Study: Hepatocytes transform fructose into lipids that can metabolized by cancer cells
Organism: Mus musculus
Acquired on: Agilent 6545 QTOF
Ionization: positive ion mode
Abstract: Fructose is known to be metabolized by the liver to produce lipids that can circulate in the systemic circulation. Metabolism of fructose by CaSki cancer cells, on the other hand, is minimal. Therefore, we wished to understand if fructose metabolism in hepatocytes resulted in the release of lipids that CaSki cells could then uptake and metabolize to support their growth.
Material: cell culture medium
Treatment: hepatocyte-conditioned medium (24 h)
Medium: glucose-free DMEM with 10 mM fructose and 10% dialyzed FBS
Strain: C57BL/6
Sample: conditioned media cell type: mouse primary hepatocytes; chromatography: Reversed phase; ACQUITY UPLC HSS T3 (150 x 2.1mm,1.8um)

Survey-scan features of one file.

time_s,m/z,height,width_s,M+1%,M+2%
118,811.3,8.1e2,6,50,-
118,505.3,5.8e2,7,-,-
118,447.3,5.6e2,8,-,-
119,281.1,1.2e4,7,15,3
119,369.2,8.2e3,7,-,-
120,159.1,7.5e2,8,-,-
120,489.3,3.4e3,4,-,-
122,426.3,1.0e3,7,-,-
122,309.1,6.0e2,4,-,-
123,500.4,2.0e3,7,27,-
124,550.9,1.7e3,219,-,-
124,1144.7,5.6e2,110,-,-
129,274.3,1.4e3,7,-,-
133,484.3,9.8e2,8,30,-
133,172.2,2.8e3,5,-,-
134,244.3,1.2e3,7,-,-
134,558.4,1.5e3,8,-,-
135,924.8,1.0e3,191,-,-
136,240.2,6.6e2,5,-,-
136,343.3,1.6e3,5,28,-
140,177.0,9.2e3,346,-,-
141,498.8,6.4e2,5,-,-
142,226.3,2.7e3,7,-,-
142,272.3,1.3e3,6,-,-
143,267.1,1.5e3,7,-,-
146,475.3,8.1e2,6,-,-
147,320.3,2.6e3,8,-,-
147,542.4,6.7e2,7,-,-
147,387.2,3.5e3,7,-,-
147,237.1,1.8e3,3,-,-
147,369.2,7.4e2,7,-,-
148,488.3,1.8e3,7,-,-
148,474.3,2.6e3,7,-,-
148,321.3,6.9e2,9,-,-
149,379.2,8.6e2,6,-,-
149,388.2,8.2e2,8,-,-
149,616.5,1.0e3,10,43,-
149,313.2,7.0e2,8,-,-
150,902.8,5.9e2,136,-,-
150,456.3,8.0e2,8,-,-
154,487.4,8.8e2,8,-,-
157,304.3,9.0e2,9,-,-
157,231.2,7.2e2,5,-,-
159,159.0,3.9e3,327,-,-
163,288.3,2.5e3,7,-,-
163,674.5,6.2e2,8,-,-
165,1298.7,7.4e2,40,-,-
165,289.3,5.7e2,6,-,-
166,369.2,1.4e3,7,-,-
166,456.3,1.1e3,8,35,-
167,374.9,1.9e3,302,-,-
167,313.1,5.7e2,7,-,-
167,1276.7,5.7e2,162,-,-
167,726.8,1.2e3,167,-,-
167,220.2,5.5e2,5,-,-
168,280.2,3.4e3,6,23,-
168,323.1,5.9e2,7,-,-
169,219.2,3.1e3,6,-,-
169,470.3,9.6e2,7,-,-
171,327.1,1.8e3,7,-,-
172,199.0,4.6e3,556,-,-
176,515.4,5.8e2,9,-,-
177,449.1,7.4e2,8,-,-
177,592.3,6.7e2,8,-,-
182,501.4,1.6e3,12,33,-
182,515.4,9.5e2,13,-,-
182,487.4,8.9e2,14,-,-
186,264.2,1.0e3,5,-,-
186,245.2,6.3e2,6,-,-
188,334.2,6.0e2,5,-,-
188,748.8,1.3e3,69,-,-
193,1100.8,7.8e2,176,-,-
194,892.5,5.8e2,14,-,-
196,748.8,1.1e3,5,-,-
199,848.5,6.1e2,13,-,-
200,286.3,1.3e3,9,-,-
202,748.8,1.1e3,3,-,-
205,284.3,6.7e2,12,-,-
205,804.5,6.6e2,19,-,-
206,760.5,6.3e2,15,-,-
213,704.5,5.8e2,10,-,-
214,748.8,1.3e3,42,-,-
215,528.9,8.0e2,166,-,-
216,660.5,7.9e2,13,-,-
216,315.3,7.7e2,9,-,-
218,501.4,9.5e2,19,-,-
218,515.4,1.4e3,18,44,-
219,268.3,1.8e3,10,29,-
219,568.3,1.3e3,8,30,-
219,286.3,1.0e3,10,-,-
219,296.3,8.8e2,8,-,-
219,314.3,3.0e3,10,-,-
219,529.4,7.6e2,22,-,-
220,616.5,1.0e3,11,43,-
220,1122.7,7.9e2,147,-,-
221,284.3,5.7e2,9,-,-
224,572.4,1.5e3,9,33,-
229,528.4,2.3e3,9,-,-
229,258.3,5.5e2,8,-,-
234,544.3,1.5e3,8,33,-
234,484.4,3.1e3,8,-,-
236,485.4,7.7e2,9,-,-
236,352.9,3.5e3,213,-,-
236,655.3,5.9e2,10,-,-
238,440.4,3.0e3,8,32,-
238,946.8,9.1e2,319,-,-
241,520.3,1.6e3,8,37,-
242,396.3,2.7e3,7,24,-
244,379.3,1.0e3,8,-,-
246,371.2,9.7e2,7,-,-
248,335.3,1.4e3,8,-,-
248,352.3,1.1e3,7,-,-
253,291.3,9.4e2,7,-,-
264,284.3,7.3e2,9,-,-
264,369.1,1.1e3,9,26,-
266,529.4,9.5e2,11,-,-
267,330.3,9.5e2,14,-,-
267,766.5,6.0e2,12,-,-
268,372.3,1.2e3,9,-,-
270,722.5,6.8e2,13,44,-
271,496.3,1.1e3,8,36,-
276,591.4,1.3e3,9,33,-
277,562.3,7.2e2,8,39,-
277,369.1,8.0e2,9,-,-
277,678.5,7.4e2,10,51,-
278,249.1,1.9e3,9,23,-
278,369.2,1.5e3,8,26,-
278,600.5,9.3e2,14,-,-
278,533.3,6.2e2,8,-,-
278,576.3,1.8e4,8,34,7
278,489.2,1.3e4,8,31,6
278,506.3,3.9e3,8,29,-
278,590.3,3.5e3,8,-,-
283,634.5,8.9e2,11,50,-
284,283.3,7.4e2,17,-,-
285,556.4,1.0e3,15,40,-
287,590.4,1.1e3,9,-,-
289,512.4,9.9e2,16,-,-
292,546.4,8.8e2,11,48,-
295,496.3,7.6e3,8,30,5
297,502.4,7.3e2,9,-,-
299,283.3,1.1e3,12,-,-
300,424.4,9.4e2,15,-,-
300,468.4,1.1e3,16,-,-
301,748.8,1.2e3,63,-,-
303,572.9,1.8e3,428,-,-
309,748.8,9.1e2,4,-,-
311,312.3,7.8e2,11,-,-
311,282.3,5.2e3,35,-,-
313,282.3,5.2e3,5,-,-
318,321.2,1.2e3,10,-,-
318,281.2,1.4e3,11,-,-
318,283.3,1.2e3,32,-,-
321,522.4,8.4e2,9,34,-
323,293.3,7.9e2,9,-,-
324,614.5,8.1e2,23,-,-
325,658.5,6.8e2,27,-,-
326,748.8,1.1e3,8,-,-
328,748.8,8.9e2,2,-,-
330,748.8,1.0e3,11,-,-
333,328.4,7.8e2,14,-,-
334,570.5,1.1e3,26,-,-
337,792.8,6.7e2,101,-,-
338,282.3,5.8e3,29,-,-
339,468.4,5.7e2,13,-,-
342,482.4,1.1e3,24,-,-
343,283.3,1.3e3,19,-,-
343,526.4,1.1e3,22,-,-
346,314.2,9.0e2,8,-,-
346,336.3,6.9e2,15,-,-
346,286.3,6.5e2,9,-,-
348,293.3,6.4e2,7,-,-
349,321.2,1.2e3,7,-,-
350,396.9,1.8e3,621,-,-
352,438.4,9.1e2,23,-,-
354,748.8,1.1e3,9,-,-
358,356.4,2.0e3,15,-,-
359,283.3,1.5e3,51,-,-
361,394.4,6.5e2,12,-,-
362,310.3,9.3e2,14,-,-
364,328.4,9.8e2,15,29,-
368,748.8,1.1e3,10,-,-
372,441.4,7.5e2,8,-,-
373,337.3,6.2e2,9,-,-
374,336.3,2.1e3,8,-,-
375,748.8,9.8e2,31,-,-
375,376.3,7.7e2,7,-,-
381,614.5,5.5e2,15,-,-
383,433.2,8.8e2,7,-,-
384,576.3,1.5e3,7,34,-
384,590.3,8.8e2,7,-,-
390,352.3,1.2e3,10,-,-
392,439.4,6.8e2,9,-,-
393,570.5,5.9e2,15,-,-
401,526.4,7.2e2,14,-,-
401,482.4,8.2e2,14,-,-
402,293.3,5.7e2,8,-,-
405,283.3,1.4e3,6,-,-
408,968.8,6.3e2,56,-,-
409,498.3,5.8e2,8,-,-
410,283.3,1.4e3,3,-,-
410,411.2,8.8e2,6,-,-
412,748.8,9.3e2,5,-,-
416,438.4,6.2e2,14,-,-
421,748.8,9.2e2,19,-,-
434,748.8,7.6e2,3,-,-
436,748.8,8.0e2,2,-,-
439,792.8,8.4e2,175,-,-
440,748.8,1.0e3,4,-,-
444,676.3,5.5e2,7,-,-
445,657.3,6.4e2,6,-,-
445,752.4,9.3e2,7,51,-
446,738.4,1.5e4,7,39,10
446,654.3,7.1e4,7,28,5
446,724.4,3.1e4,7,36,7
446,637.3,2.9e4,7,32,6
446,659.3,6.8e3,7,32,8
446,681.3,3.7e3,7,41,9
446,675.3,1.5e3,7,-,-
447,710.4,6.6e2,6,48,-
447,918.6,5.7e2,7,62,-
448,430.4,5.5e2,3,-,-
451,234.2,9.8e2,5,-,-
452,770.8,1.0e3,473,-,-
454,748.8,9.4e2,24,-,-
455,283.3,1.8e3,49,-,-
462,256.3,2.0e3,137,21,-
468,283.3,1.5e3,10,-,-
471,748.8,8.8e2,12,-,-
476,440.4,6.7e2,2,-,-
477,440.4,3.1e3,2,-,-
480,452.4,6.1e2,11,-,-
481,440.4,8.7e3,3,27,5
482,440.4,7.6e3,3,-,-
484,441.4,1.3e3,6,37,-
484,336.3,9.2e2,6,-,-
485,354.3,1.4e3,6,-,-
485,455.5,6.0e2,5,-,-
485,563.6,5.6e2,41,-,-
485,376.3,1.1e3,6,-,-
492,298.3,7.0e2,11,-,-
499,270.3,9.0e2,6,-,-
500,748.8,7.5e2,4,-,-
505,748.8,6.6e2,2,-,-
508,283.3,1.8e3,137,-,-
513,748.8,7.0e2,5,-,-
517,748.8,6.1e2,3,-,-
528,326.3,8.3e2,7,-,-
530,594.8,1.4e3,419,-,-
531,430.4,1.0e3,3,-,-
532,748.8,7.0e2,21,-,-
533,431.4,6.0e2,11,-,-
534,250.2,9.7e2,5,-,-
534,221.2,8.0e2,6,-,-
535,408.3,4.5e3,6,24,-
535,228.2,4.0e3,6,-,-
535,430.4,2.0e3,6,-,-
535,487.4,1.8e3,7,36,-
535,211.2,1.2e3,6,-,-
535,175.1,1.0e3,6,-,-
535,424.3,1.5e3,6,25,-
535,193.2,1.1e3,7,-,-
536,473.4,7.1e3,7,30,5
536,226.2,8.0e2,6,-,-
537,229.2,6.7e2,6,-,-
541,748.8,7.0e2,12,-,-
542,792.8,7.2e2,16,-,-
554,792.8,6.9e2,9,-,-
554,748.8,6.3e2,5,-,-
559,748.8,5.7e2,3,-,-
564,792.8,6.9e2,36,-,-
566,430.4,8.0e2,4,-,-
567,228.2,2.2e3,6,-,-
567,193.2,6.9e2,6,-,-
568,473.4,5.5e3,7,33,7
568,408.3,2.9e3,6,23,-
568,424.3,9.1e2,8,33,-
568,221.2,9.1e2,6,-,-
568,226.2,8.1e2,4,-,-
568,487.4,1.6e3,7,36,-
568,430.4,1.6e3,6,33,-
568,250.2,8.3e2,8,-,-
568,198.2,7.2e2,9,-,-
568,244.2,5.7e2,5,-,-
571,334.3,1.1e3,6,25,-
574,748.8,7.0e2,11,-,-
583,334.3,5.9e2,8,-,-
588,654.3,5.8e2,6,-,-
589,724.4,7.7e2,6,46,-
593,748.8,5.8e2,5,-,-
596,792.8,6.5e2,4,-,-
597,814.8,6.0e2,239,-,-
599,220.9,2.9e3,578,-,-
600,792.8,6.8e2,6,-,-
609,792.8,6.5e2,8,-,-
610,563.6,7.8e2,10,-,-
610,430.4,1.1e3,9,-,-
612,792.8,7.1e2,5,-,-
613,282.3,1.5e4,11,-,-
613,304.3,2.3e3,7,23,27
614,408.3,7.3e2,9,-,-
614,283.3,2.8e3,11,-,-
614,418.9,1.7e3,463,-,-
614,280.3,1.5e3,11,29,-
615,284.3,6.4e3,6,20,-
615,256.3,2.2e3,14,-,-
615,616.8,1.1e3,256,-,-
615,748.8,5.5e2,7,-,-
629,572.4,5.7e2,128,-,-
630,748.7,6.0e2,7,-,-
631,681.5,6.3e2,16,-,-
634,682.0,6.1e2,8,-,-
634,748.8,5.5e2,9,-,-
634,310.3,1.2e4,7,20,3
636,660.0,9.4e2,5,-,-
637,659.5,7.9e2,7,-,-
637,660.5,5.7e2,45,-,-
643,637.5,8.8e2,15,-,-
643,638.0,5.9e2,55,-,-
647,616.0,5.5e2,11,-,-
648,615.5,9.0e2,10,-,-
651,593.4,8.3e2,14,-,-
658,310.3,3.5e3,7,25,-
658,792.8,6.7e2,5,-,-
659,571.9,7.1e2,5,-,-
660,298.3,1.9e3,6,26,-
661,468.4,5.9e3,6,37,-
662,283.3,1.3e3,55,-,-
662,571.4,8.5e2,13,-,-
664,319.3,9.0e2,6,-,-
664,549.4,8.0e2,13,-,-
665,336.3,1.0e4,6,19,3
665,792.8,6.1e2,20,-,-
671,527.4,6.4e2,11,-,-
677,638.8,8.3e2,192,-,-
679,340.4,5.5e2,18,-,-
685,336.3,1.1e3,12,-,-
694,276.3,1.0e3,6,-,-
695,458.4,7.7e2,6,41,-
696,391.3,1.1e3,6,-,-
697,478.4,1.5e3,7,30,-
697,413.3,1.1e3,7,-,-
702,860.7,5.6e2,11,-,-
703,792.8,5.8e2,22,-,-
709,816.6,6.6e2,7,-,-
709,536.4,7.4e2,6,-,-
709,472.4,8.5e2,5,-,-
710,371.3,6.2e3,6,25,-
710,259.2,6.1e2,5,-,-
710,537.4,5.8e2,6,-,-
710,393.3,6.3e3,5,23,-
710,458.4,2.7e3,5,31,-
710,409.3,7.4e2,5,-,-
710,388.3,5.9e2,5,-,-
712,336.3,9.0e2,9,-,-
717,772.6,6.0e2,13,-,-
724,660.8,6.2e2,152,-,-
729,1094.5,5.8e2,21,-,-
729,728.6,5.5e2,13,-,-
730,1095.4,7.2e2,16,-,-
732,1095.1,7.8e2,15,-,-
733,1094.7,8.4e2,17,-,-
733,792.8,6.1e2,49,-,-
736,1094.9,1.1e3,13,-,-
738,417.2,8.3e2,5,-,-
739,724.4,1.6e3,3,-,-
742,708.4,1.2e5,5,33,6
742,722.4,7.1e4,5,35,6
742,638.3,2.5e4,5,30,6
742,621.3,2.3e4,5,31,6
742,643.3,1.7e4,5,33,6
742,736.4,3.7e3,5,39,14
742,665.3,2.7e3,6,40,-
742,659.3,3.1e3,6,40,16
742,694.4,1.2e3,6,39,-
742,679.4,7.4e2,6,-,-
751,540.4,3.1e3,6,37,-
759,440.9,1.6e3,372,-,-
760,305.3,5.8e2,6,-,-
761,312.3,1.6e4,5,18,3
761,256.3,1.7e3,9,22,-
761,593.6,5.5e2,2,-,-
761,334.3,2.8e3,4,24,-
762,280.3,1.2e3,9,30,-
762,616.8,8.8e2,24,-,-
762,1094.6,5.9e2,4,-,-
762,282.3,9.7e3,9,21,12
762,304.3,2.5e3,6,-,-
762,408.3,6.8e2,6,-,-
762,329.2,5.7e2,5,-,-
763,236.9,5.6e2,11,-,-
764,594.8,8.7e2,3,-,-
765,649.7,7.6e2,3,-,-
766,619.6,2.9e3,11,44,14
766,362.3,7.5e2,9,-,-
769,254.2,2.5e3,7,20,-
770,338.3,8.7e5,6,22,2
770,675.7,4.3e5,6,49,9
770,212.2,2.5e3,6,18,-
770,156.1,2.3e3,6,-,-
